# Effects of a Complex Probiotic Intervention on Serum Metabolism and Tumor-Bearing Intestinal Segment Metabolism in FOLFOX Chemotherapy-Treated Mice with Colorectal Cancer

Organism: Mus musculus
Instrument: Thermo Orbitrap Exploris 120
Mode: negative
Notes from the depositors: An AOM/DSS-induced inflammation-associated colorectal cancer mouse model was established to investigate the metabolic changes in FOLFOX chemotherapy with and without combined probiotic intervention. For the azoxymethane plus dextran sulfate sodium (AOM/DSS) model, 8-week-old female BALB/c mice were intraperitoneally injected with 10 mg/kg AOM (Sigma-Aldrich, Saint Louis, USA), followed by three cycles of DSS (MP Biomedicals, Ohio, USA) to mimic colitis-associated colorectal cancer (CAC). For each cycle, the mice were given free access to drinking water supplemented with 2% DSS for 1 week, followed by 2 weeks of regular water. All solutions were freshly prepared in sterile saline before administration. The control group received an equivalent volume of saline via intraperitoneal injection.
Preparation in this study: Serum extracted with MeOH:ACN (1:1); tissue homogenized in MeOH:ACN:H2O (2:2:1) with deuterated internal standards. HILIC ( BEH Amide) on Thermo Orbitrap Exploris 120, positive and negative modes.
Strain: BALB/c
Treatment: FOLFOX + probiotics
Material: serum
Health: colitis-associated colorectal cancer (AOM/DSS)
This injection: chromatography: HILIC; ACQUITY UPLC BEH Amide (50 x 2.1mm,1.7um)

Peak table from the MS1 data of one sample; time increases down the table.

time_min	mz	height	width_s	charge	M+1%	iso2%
1.49	865.596	2.5e5	11	-	-	-
1.50	837.566	1.7e6	12	1	56	-
1.50	930.260	2.5e5	17	-	-	-
1.50	1010.760	2.3e5	26	1	100	-
1.50	1053.676	1.6e5	8	-	-	-
1.50	1078.263	1.5e5	8	-	-	-
1.50	946.672	1.5e5	28	-	-	-
1.50	821.001	1.4e5	19	-	-	-
1.50	932.008	1.4e5	3	-	-	-
1.50	1183.523	1.3e5	12	-	-	-
1.50	836.340	1.2e5	5	-	-	-
1.50	1034.015	1.1e5	4	-	-	-
1.50	870.623	1.1e5	5	-	-	-
1.50	294.178	9.4e4	6	-	-	-
1.51	196.047	1.6e6	5	-	-	-
1.51	981.341	4.7e5	28	-	-	-
1.51	1049.349	4.3e5	29	-	-	-
1.51	783.003	4.1e5	29	-	-	-
1.51	866.598	2.6e5	12	-	-	-
1.51	1077.515	2.5e5	26	2	107	-
1.51	925.676	2.3e5	29	-	-	-
1.51	618.363	2.1e5	3	-	-	-
1.51	220.031	2.0e5	6	-	-	-
1.51	363.207	1.7e5	16	-	-	-
1.51	781.671	1.5e5	28	-	-	-
1.51	1173.766	1.4e5	23	-	-	-
1.52	158.033	1.7e6	6	-	-	-
1.52	140.010	1.1e6	6	-	-	-
1.52	1050.681	6.0e5	28	-	-	-
1.52	351.056	2.1e5	4	-	-	-
1.52	999.637	2.0e5	4	1	63	-
1.52	1012.014	2.0e5	27	-	-	-
1.52	519.244	1.9e5	5	-	-	-
1.52	1064.266	1.9e5	21	-	-	-
1.52	1143.767	1.7e5	16	1	98	-
1.52	1145.267	1.7e5	21	-	-	-
1.52	931.006	1.4e5	13	2	113	-
1.52	616.347	1.3e5	3	-	-	-
1.52	1160.515	1.2e5	12	-	-	-
1.53	1034.344	3.1e5	28	-	-	-
1.53	917.509	2.9e5	13	1	86	-
1.53	927.673	2.5e5	13	-	-	-
1.53	926.342	2.2e5	28	-	-	-
1.53	1172.268	1.9e5	26	2	106	-
1.53	553.323	1.7e5	11	-	-	-
1.53	1013.259	1.7e5	22	-	-	-
1.53	1159.017	1.6e5	24	-	-	-
1.53	997.622	1.5e5	3	-	-	-
1.53	771.249	9.9e4	5	-	-	-
1.53	161.008	9.6e4	9	-	-	-
1.54	1051.346	5.9e5	29	-	-	-
1.54	980.676	5.4e5	29	-	-	-
1.54	786.997	2.6e5	29	-	-	-
1.54	944.757	2.6e5	28	-	-	-
1.54	1103.518	2.0e5	22	-	-	-
1.54	1005.684	1.7e5	3	-	-	-
1.54	1081.011	1.4e5	22	-	-	-
1.54	1091.267	1.3e5	11	-	-	-
1.54	1092.020	9.0e4	5	-	-	-
1.55	942.511	4.5e5	26	-	-	-
1.55	93.511	2.1e5	12	-	-	-
1.55	782.337	2.0e5	28	-	-	-
1.55	1065.264	1.8e5	23	-	-	-
1.55	899.550	1.8e5	12	-	-	-
1.55	164.057	1.2e5	3	-	-	-
1.55	178.063	1.2e5	10	-	-	-
1.55	93.399	9.1e4	7	-	-	-
1.57	1052.678	4.7e5	29	-	-	-
1.57	494.279	3.5e5	11	-	-	-
1.57	813.567	3.2e5	12	1	54	-
1.57	131.071	3.1e5	13	-	-	-
1.57	197.021	2.5e5	37	-	-	-
1.57	1054.676	2.4e5	29	-	-	-
1.57	730.998	2.3e5	26	-	-	-
1.57	1052.512	2.2e5	26	2	162	-
1.57	458.303	2.1e5	10	-	-	-
1.57	1173.266	2.0e5	24	-	-	-
1.57	915.516	2.0e5	17	-	-	-
1.57	946.753	1.9e5	26	-	-	-
1.57	93.287	1.9e5	11	-	-	-
1.57	903.758	1.8e5	24	2	135	-
1.57	1170.771	1.7e5	24	-	-	-
1.57	1146.765	1.5e5	16	-	-	-
1.57	838.252	1.4e5	22	2	101	-
1.57	355.983	1.0e5	5	-	-	-
1.57	93.623	9.7e4	6	-	-	-
1.58	838.003	1.1e6	29	-	-	-
1.58	977.347	2.6e5	28	-	-	-
1.58	472.276	2.3e5	8	-	-	-
1.58	496.276	2.2e5	10	-	-	-
1.58	933.753	1.6e5	11	-	-	-
1.58	1160.016	1.3e5	5	-	-	-
1.58	897.540	1.2e5	9	-	-	-
1.58	1013.758	1.2e5	6	-	-	-
1.58	500.322	1.0e5	5	-	-	-
1.59	946.006	7.7e5	28	-	-	-
1.59	1053.343	5.0e5	28	-	-	-
1.59	305.053	4.1e5	6	-	-	-
1.59	470.279	4.0e5	7	-	-	-
1.59	1033.678	3.5e5	29	-	-	-
1.59	916.509	3.1e5	24	-	-	-
1.59	434.303	2.5e5	7	-	-	-
1.59	892.003	1.8e5	17	-	-	-
1.59	1185.519	1.7e5	6	-	-	-
1.59	307.050	1.3e5	5	-	-	-
1.59	921.572	1.3e5	4	-	-	-
1.59	819.003	1.2e5	17	-	-	-
1.59	932.506	1.1e5	3	-	-	-
1.60	919.006	2.2e5	26	1	78	-
1.60	1010.263	2.1e5	22	-	-	-
1.60	1076.516	1.6e5	23	-	-	-
1.60	979.011	1.5e5	7	-	-	-
1.60	905.597	1.5e5	11	-	-	-
1.60	328.483	1.2e5	5	-	-	-
1.61	943.011	5.9e5	28	-	-	-
1.61	1157.020	1.8e5	8	-	-	-
1.61	468.264	1.4e5	5	-	-	-
1.61	976.681	1.3e5	6	-	-	-
1.61	108.919	1.1e5	6	-	-	-
1.62	945.007	1.0e6	27	-	-	-
1.62	838.503	3.8e5	28	-	-	-
1.62	945.256	3.0e5	9	-	-	-
1.62	1105.015	2.7e5	27	-	-	-
1.62	943.759	2.4e5	24	-	-	-
1.62	1051.680	2.2e5	24	-	-	-
1.62	659.054	1.4e5	31	-	-	-
1.63	89.969	3.1e5	29	-	-	-
1.63	1035.010	2.9e5	26	-	-	-
1.63	730.499	2.6e5	26	1	73	-
1.63	980.342	1.6e5	27	-	-	-
1.63	1063.765	1.6e5	7	-	-	-
1.63	1106.514	1.5e5	22	-	-	-
1.63	1092.263	1.2e5	7	-	-	-
1.64	309.206	5.2e5	5	-	-	-
1.64	319.239	2.0e5	22	-	-	-
1.64	1065.761	1.7e5	24	-	-	-
1.65	222.025	8.2e5	3	-	-	-
1.65	945.506	8.0e5	27	-	-	-
1.65	931.257	3.0e5	10	1	84	-
1.65	317.224	2.8e5	27	-	-	-
1.65	932.755	2.5e5	9	-	-	-
1.65	785.500	1.7e5	22	-	-	-
1.66	202.108	2.0e6	3	-	-	-
1.66	196.028	2.0e6	3	-	-	-
1.66	128.035	1.7e6	13	-	-	-
1.66	117.055	1.7e6	3	-	-	-
1.66	81.948	9.5e5	3	-	-	-
1.66	1052.012	8.2e5	28	-	-	-
1.66	173.986	7.4e5	3	-	-	-
1.66	254.069	6.8e5	3	-	-	-
1.66	85.062	3.8e5	4	-	-	-
1.66	315.208	3.3e5	24	-	-	-
1.66	84.839	3.1e5	5	-	-	-
1.66	105.019	2.2e5	20	-	-	-
1.68	71.014	1.7e6	3	-	-	-
1.68	843.608	1.4e6	2	-	-	-
1.68	149.045	9.4e5	3	-	-	-
1.68	815.580	9.0e5	3	1	70	-
1.68	514.283	8.0e5	3	-	-	-
1.68	363.072	6.6e5	3	-	-	-
1.68	82.172	6.0e5	8	-	-	-
1.68	711.516	5.4e5	3	-	-	-
1.68	343.175	4.1e5	3	-	-	-
1.68	443.255	3.8e5	3	-	-	-
1.68	137.986	3.8e5	6	-	-	-
1.68	273.169	3.8e5	3	-	-	-
1.68	145.050	3.4e5	7	-	-	-
1.68	94.183	3.2e5	10	-	-	-
1.68	93.959	2.9e5	9	-	-	-
1.68	217.028	2.7e5	4	-	-	-
1.68	291.208	2.0e5	20	-	-	-
1.69	779.581	2.0e6	3	1	39	37
1.69	188.034	1.8e6	3	-	-	-
1.69	191.019	1.7e6	6	-	-	-
1.69	85.063	1.7e6	3	-	-	-
1.69	777.565	1.4e6	3	1	62	-
1.69	737.447	1.2e6	7	-	-	-
1.69	228.042	1.0e6	3	-	-	-
1.69	713.557	9.9e5	4	1	43	-
1.69	715.572	9.7e5	6	-	-	-
1.69	749.532	8.8e5	5	-	-	-
1.69	339.057	8.5e5	2	-	-	-
1.69	787.550	8.4e5	3	1	73	-
1.69	85.175	8.2e5	4	-	-	-
1.69	839.499	8.0e5	5	-	-	-
1.69	75.008	7.9e5	9	-	-	-
1.69	257.067	6.5e5	5	-	-	-
1.69	195.032	6.5e5	5	-	-	-
1.69	823.521	6.3e5	4	-	-	-
1.69	844.557	6.0e5	3	-	-	-
1.69	617.271	5.8e5	10	-	-	-
1.69	885.544	5.1e5	3	-	-	-
1.69	841.490	5.0e5	3	-	-	-
1.69	163.039	4.4e5	5	-	-	-
1.69	145.014	4.2e5	7	-	-	-
1.69	116.035	4.0e5	13	-	-	-
1.69	119.034	4.0e5	4	-	-	-
1.69	825.520	3.7e5	5	-	-	-
1.69	303.011	3.5e5	4	-	-	-
1.69	165.019	3.4e5	5	-	-	-
